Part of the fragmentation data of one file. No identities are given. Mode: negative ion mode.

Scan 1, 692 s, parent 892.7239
mz,intensity
748.6746,26
598.7867,100
580.7763,40
544.7604,44
463.9167,24
398.7943,24
311.1858,27
194.9469,24
96.9695,42
90.8926,24

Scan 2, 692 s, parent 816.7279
mz,intensity
566.7346,100
292.7098,47
280.2429,46
199.9797,39
96.9691,53
78.9588,37
63.0405,36
56.9686,33

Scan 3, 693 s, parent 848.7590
mz,intensity
789.2879,12
456.8488,100
438.8389,13
302.2295,11
216.9296,12
202.7585,12
194.9464,44
96.9695,20
88.8915,11

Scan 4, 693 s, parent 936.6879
mz,intensity
780.6777,100
758.9484,87
394.9949,77
321.3102,77
255.0839,71
191.0837,68
96.9697,77

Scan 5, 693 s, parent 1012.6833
mz,intensity
584.7470,26
466.9068,20
190.8486,29
91.3243,100
89.2396,24

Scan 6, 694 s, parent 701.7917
mz,intensity
689.4156,14
632.2081,15
558.3544,15
503.3432,15
334.8949,14
194.9467,100
176.9358,66
160.8204,17
96.9695,91
78.9589,18

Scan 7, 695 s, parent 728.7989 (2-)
mz,intensity
1387.5068,12
1336.4012,12
576.8022,18
460.3199,12
434.8642,50
413.3333,13
336.9241,12
336.8893,100
318.8770,12
194.9465,20

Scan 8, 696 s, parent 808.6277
mz,intensity
515.2765,7
455.7664,6
305.2483,100
194.9470,5
150.0101,5
96.9696,6

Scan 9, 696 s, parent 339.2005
mz,intensity
339.2004,100
302.8713,3
87.8764,3
78.9585,3

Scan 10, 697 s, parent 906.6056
mz,intensity
901.5615,10
837.4114,10
822.5301,9
808.6300,34
520.3776,11
487.7430,9
373.2214,9
305.2487,100
194.8861,9
96.9697,10

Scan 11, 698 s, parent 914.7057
mz,intensity
873.7972,58
787.5239,56
746.4490,59
566.7368,100
550.5134,52
522.6042,46
363.2311,51
216.9290,51
113.0011,46
96.9697,54

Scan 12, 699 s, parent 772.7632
mz,intensity
740.8058,10
576.8134,12
540.7912,12
478.8283,60
460.8176,69
442.8064,100
424.7975,34
194.9466,30
176.9357,18
96.9697,34

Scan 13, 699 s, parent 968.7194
mz,intensity
801.2709,19
576.8052,100
478.8251,29
460.8235,22
194.9472,26
168.8050,18
96.9695,40
96.8943,19
78.9588,22

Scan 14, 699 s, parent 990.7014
mz,intensity
598.7934,100
580.7758,56
544.7599,48
497.0402,32
433.3803,39
96.9695,42

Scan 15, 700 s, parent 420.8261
mz,intensity
368.0790,19
86.8956,24
80.9649,100
65.8887,20

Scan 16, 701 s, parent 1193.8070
mz,intensity
1193.8059,42
727.3572,12
602.6113,11
438.3751,11
435.2515,33
283.2637,57
281.2475,50
152.9959,100
108.8611,9

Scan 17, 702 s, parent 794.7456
mz,intensity
598.7853,27
562.7687,36
544.7533,100
526.7407,41
482.7998,26
464.7837,40
216.9298,25
215.9804,21
154.0990,21
96.9696,99

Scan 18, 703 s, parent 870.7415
mz,intensity
837.0397,33
764.0768,27
601.5655,30
576.8079,34
478.8266,54
460.8185,100
442.8046,50
194.9462,50
176.9361,33
96.9696,42

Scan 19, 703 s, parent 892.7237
mz,intensity
610.2980,21
598.7861,86
544.7538,100
526.7452,35
464.7851,27
457.1501,21
143.9703,19
96.9693,33
72.0743,16
64.0189,14

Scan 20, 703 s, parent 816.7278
mz,intensity
665.1597,66
584.7515,99
403.3391,68
369.7510,61
358.6942,70
203.8220,69
99.9424,64
96.9695,100

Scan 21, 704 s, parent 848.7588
mz,intensity
749.3143,24
731.1299,22
456.8444,94
439.2457,19
438.8346,26
420.8246,27
194.9462,100
176.9359,26
96.9697,41
77.9449,15

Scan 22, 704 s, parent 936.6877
mz,intensity
852.4333,75
505.3416,60
482.0608,60
426.0191,64
409.3333,67
336.9280,74
140.8439,66
96.9694,100
86.0561,58

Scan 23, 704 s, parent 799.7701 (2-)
mz,intensity
997.3356,22
816.7224,81
718.7477,40
700.7322,25
663.9441,20
655.5106,23
598.7796,21
540.5160,20
194.9463,100
176.9357,35

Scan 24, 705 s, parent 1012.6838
mz,intensity
801.4907,100
445.8103,100
195.0095,90
78.9587,83

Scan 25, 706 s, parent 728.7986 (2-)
mz,intensity
576.8073,17
563.5463,11
488.3241,10
434.8646,49
379.8633,8
336.8878,100
336.2203,10
318.8756,9
283.5923,8
194.9467,48

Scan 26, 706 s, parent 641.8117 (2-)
mz,intensity
1254.1720,11
696.7638,44
598.7877,78
580.7756,20
562.7713,33
544.7531,18
216.9285,19
194.9468,100
176.9366,64
96.9696,77

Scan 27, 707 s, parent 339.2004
mz,intensity
339.1999,100
305.2199,3
302.8716,5
218.9341,3
166.9193,3
108.1096,3
98.9743,3
96.9696,3

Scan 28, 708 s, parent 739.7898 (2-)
mz,intensity
1002.0003,16
913.0336,18
839.0890,16
786.8529,18
696.7655,57
598.7890,22
384.1706,16
216.9286,15
194.9465,100
176.9360,53

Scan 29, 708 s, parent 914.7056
mz,intensity
694.7369,50
620.7646,58
602.7601,92
566.7407,100
472.4707,51
409.1374,53
251.1147,45
186.8254,50
124.9823,44
96.9694,90

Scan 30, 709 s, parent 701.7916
mz,intensity
689.4718,15
539.8173,17
444.9080,13
270.2313,14
194.9469,98
176.9361,59
96.9697,100
83.8990,13

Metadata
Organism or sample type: Homo sapiens
Acquired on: Thermo Q Exactive Orbitrap
Strain: LNCaP AI
Material: LNCaP AI cells
Method: negative polarity, reversed-phase C18
Extract: butanol-methanol (1:1)
This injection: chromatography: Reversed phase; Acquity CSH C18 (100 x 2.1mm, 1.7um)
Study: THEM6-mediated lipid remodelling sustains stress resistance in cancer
